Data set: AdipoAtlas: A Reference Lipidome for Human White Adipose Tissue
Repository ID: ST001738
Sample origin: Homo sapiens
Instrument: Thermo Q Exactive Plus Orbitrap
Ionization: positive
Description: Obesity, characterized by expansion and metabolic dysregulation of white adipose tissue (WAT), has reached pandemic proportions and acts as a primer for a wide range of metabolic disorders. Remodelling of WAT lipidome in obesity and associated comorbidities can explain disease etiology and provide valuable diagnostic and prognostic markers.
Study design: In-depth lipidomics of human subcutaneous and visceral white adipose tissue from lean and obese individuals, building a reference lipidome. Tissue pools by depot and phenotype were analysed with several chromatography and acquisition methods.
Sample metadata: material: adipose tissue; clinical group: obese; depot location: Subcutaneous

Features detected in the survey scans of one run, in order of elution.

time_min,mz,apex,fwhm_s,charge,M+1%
2.41,565.877,7.3e5,25,2,37
2.41,650.386,6.3e5,10,1,19
2.41,555.365,4.9e5,5,-,-
2.41,846.579,3.5e5,28,-,-
2.41,556.369,3.1e5,6,2,43
2.41,551.396,2.5e5,8,2,61
2.42,558.386,4.5e5,6,2,69
2.42,578.339,4.2e5,31,1,24
2.42,165.091,3.1e5,6,-,-
2.42,615.419,2.9e5,16,2,66
2.42,212.092,2.6e5,5,-,-
2.42,150.113,5.6e5,9,1,15
2.42,315.615,4.5e5,5,-,-
2.42,315.816,4.5e5,4,-,-
2.42,525.354,4.1e5,5,3,90
2.42,833.566,2.9e5,22,-,-
2.42,869.595,2.2e5,4,-,-
2.43,183.102,1.7e6,5,1,13
2.43,565.375,1.2e6,35,1,23
2.43,377.233,8.2e5,7,2,41
2.43,601.404,7.4e5,21,1,26
2.43,600.396,5.9e5,6,2,77
2.43,832.563,5.9e5,23,2,82
2.43,568.388,5.1e5,6,2,80
2.43,241.105,3.3e5,5,-,-
2.43,156.077,2.7e5,6,-,-
2.43,316.017,2.4e5,6,-,-
2.43,736.433,2.2e5,8,1,40
2.44,163.098,1.6e6,3,1,12
2.44,579.427,8.0e5,6,2,61
2.44,394.267,4.7e5,5,2,69
2.44,161.082,4.5e5,6,-,-
2.44,394.518,4.5e5,5,-,-
2.44,179.093,3.7e5,3,-,-
2.44,214.085,2.8e5,9,-,-
2.45,154.098,1.6e6,22,1,10
2.45,190.109,1.0e6,2,-,-
2.45,204.125,5.5e5,3,-,-
2.45,177.114,5.3e5,3,-,-
2.45,217.120,5.2e5,2,-,-
2.45,167.093,4.0e5,3,-,-
2.45,165.077,4.0e5,3,-,-
2.45,188.093,3.6e5,7,-,-
2.45,175.098,3.5e5,3,-,-
2.45,301.119,2.8e5,12,-,-
2.45,173.117,2.6e5,5,-,-
2.45,166.109,2.2e5,4,-,-
2.45,529.364,2.1e5,16,1,37
2.45,263.348,2.0e5,6,-,-
2.46,350.269,1.3e6,8,1,22
2.46,333.145,3.3e5,6,1,21
2.46,155.107,3.2e5,8,-,-
2.46,705.520,3.1e5,12,-,-
2.46,882.607,2.0e5,25,-,-
2.47,214.095,2.8e5,6,-,-
2.48,244.227,4.6e5,5,1,18
2.49,214.085,3.1e5,9,-,-
2.50,714.489,2.9e5,6,2,75
2.51,413.251,1.2e6,5,1,20
2.51,227.201,2.5e5,9,-,-
2.51,391.269,2.0e5,6,-,-
2.53,158.027,2.6e6,34,-,-
2.53,204.125,3.1e5,4,-,-
2.54,314.233,5.5e5,5,1,19
2.55,184.986,3.6e5,7,-,-
2.55,214.086,2.6e5,5,-,-
2.57,171.027,4.6e5,4,-,-
2.58,384.254,2.2e6,13,1,26
2.58,242.175,4.0e5,9,-,-
2.58,550.344,3.9e5,11,-,-
2.58,380.265,2.1e5,4,-,-
2.58,558.404,2.0e5,5,2,66
2.58,585.073,1.9e5,19,-,-
2.59,208.097,2.1e6,5,1,13
2.59,430.961,9.5e5,5,3,83
2.59,162.092,3.4e5,4,-,-
2.59,634.396,2.4e5,5,2,61
2.59,465.313,1.9e5,5,-,-
2.59,650.440,1.9e5,12,-,-
2.59,646.440,1.9e5,5,-,-
2.60,166.086,1.6e6,8,-,-
2.60,587.890,1.3e6,20,-,-
2.60,323.473,1.1e6,5,-,-
2.60,323.723,7.4e5,5,-,-
2.60,398.342,4.7e5,5,1,33
2.60,868.592,3.4e5,11,-,-
2.60,259.180,3.2e5,5,-,-
2.60,890.605,2.5e5,9,2,110
2.60,499.287,2.4e5,5,-,-
2.61,615.456,1.1e6,5,2,79
2.61,210.074,7.1e5,4,-,-
2.61,601.906,3.7e5,27,-,-
2.61,855.580,2.1e5,8,-,-
2.61,338.194,5.6e5,6,2,40
2.61,152.071,5.2e5,5,-,-
2.62,357.698,1.3e6,6,2,41
2.62,315.157,3.2e5,4,-,-
2.62,214.095,2.8e5,7,-,-
2.62,580.399,2.5e5,4,2,66
2.63,313.210,1.3e6,4,2,33
2.63,304.696,1.1e6,4,2,31
2.63,315.688,4.7e5,4,2,35
2.63,622.365,4.2e5,11,-,-
2.63,600.083,3.0e5,10,-,-
2.63,357.167,3.0e5,7,2,27
2.63,296.183,2.8e5,4,-,-
2.63,216.125,2.4e5,8,-,-
2.64,613.341,1.2e6,5,1,39
2.64,697.362,1.2e6,6,1,39
2.64,178.109,9.6e5,9,-,-
2.64,190.109,7.9e5,9,-,-
2.64,176.093,6.5e5,9,-,-
2.64,204.125,6.1e5,6,-,-
2.64,854.576,5.8e5,9,-,-
2.64,590.403,5.5e5,7,2,45
2.64,604.354,5.4e5,8,-,-
2.64,629.315,4.9e5,5,1,30
2.64,217.120,4.6e5,9,-,-
2.64,622.409,3.9e5,5,-,-
2.64,365.685,3.1e5,4,-,-
2.64,181.109,3.1e5,9,-,-
2.64,713.336,2.7e5,5,-,-
2.64,205.120,2.3e5,8,-,-
2.65,151.098,2.5e6,9,-,-
2.65,587.388,1.8e6,20,1,26
2.65,601.440,7.3e5,4,2,65
2.65,236.149,5.7e5,11,-,-
2.65,307.174,4.0e5,5,-,-
2.65,349.185,3.9e5,4,2,31
2.65,167.093,3.4e5,9,-,-
2.65,315.816,3.2e5,5,-,-
2.65,229.120,3.1e5,6,-,-
2.65,869.094,3.1e5,11,-,-
2.65,164.093,2.9e5,7,-,-
2.65,158.093,2.9e5,14,-,-
2.65,191.129,2.6e5,12,-,-
2.65,575.729,2.5e5,10,-,-
2.65,206.104,2.4e5,10,-,-
2.65,183.088,2.3e5,6,-,-
2.65,152.082,2.3e5,9,-,-
2.65,610.906,2.0e5,8,-,-
2.66,336.253,1.6e6,7,1,27
2.66,623.417,8.3e5,11,2,71
2.66,394.267,4.2e5,5,2,51
2.66,394.518,4.0e5,4,-,-
2.66,637.432,3.9e5,9,2,74
2.66,416.228,3.1e5,4,-,-
2.66,423.264,2.9e5,6,-,-
2.66,590.739,2.6e5,12,3,66
2.67,339.188,2.0e6,10,1,15
2.67,361.169,1.7e6,11,1,12
2.67,252.678,9.0e5,4,-,-
2.67,315.615,5.5e5,4,-,-
2.67,855.078,4.9e5,11,-,-
2.67,876.589,4.3e5,10,2,87
2.67,252.929,3.8e5,9,-,-
2.67,508.385,3.5e5,4,-,-
2.67,286.201,2.5e5,2,-,-
2.67,622.911,2.5e5,4,-,-
2.67,189.114,2.2e5,17,-,-
2.67,153.114,2.6e6,6,-,-
2.67,165.114,1.9e6,9,-,-
2.67,609.401,1.7e6,15,2,74
2.67,279.155,1.7e6,10,1,14
2.67,336.568,1.7e6,4,3,48
2.67,192.125,1.1e6,7,1,10
2.67,167.129,1.1e6,7,-,-
2.67,194.140,8.4e5,5,-,-
2.67,180.125,8.2e5,5,-,-
2.67,179.129,7.7e5,5,-,-
2.67,177.114,6.6e5,11,-,-
2.67,504.348,6.4e5,9,2,81
2.67,206.140,6.0e5,5,-,-
2.67,155.129,5.9e5,6,-,-
2.67,169.109,5.5e5,6,-,-
2.67,152.118,4.8e5,11,-,-
2.67,231.136,4.7e5,9,-,-
2.67,233.151,4.6e5,7,-,-
2.67,169.145,4.2e5,5,-,-
2.67,181.145,4.0e5,8,-,-
2.67,208.156,3.6e5,5,-,-
2.67,525.354,3.4e5,4,3,77
2.67,736.503,3.3e5,5,2,55
2.67,220.156,2.9e5,8,-,-
2.67,218.140,2.7e5,10,-,-
2.67,192.069,2.7e5,5,-,-
2.67,196.156,2.6e5,4,-,-
2.67,316.017,2.4e5,4,-,-
2.67,316.285,2.4e5,6,-,-
2.67,221.151,2.3e5,10,-,-
2.67,154.134,2.3e5,10,-,-
2.67,208.119,2.3e5,11,-,-
2.67,666.391,2.2e5,16,-,-
2.67,166.134,2.2e5,2,-,-
2.67,659.947,2.1e5,7,-,-
2.67,152.101,2.1e5,10,-,-
2.67,263.180,2.0e5,5,-,-
2.67,193.109,1.9e5,11,-,-
2.67,183.124,1.9e5,15,-,-
2.67,193.145,1.9e5,6,-,-
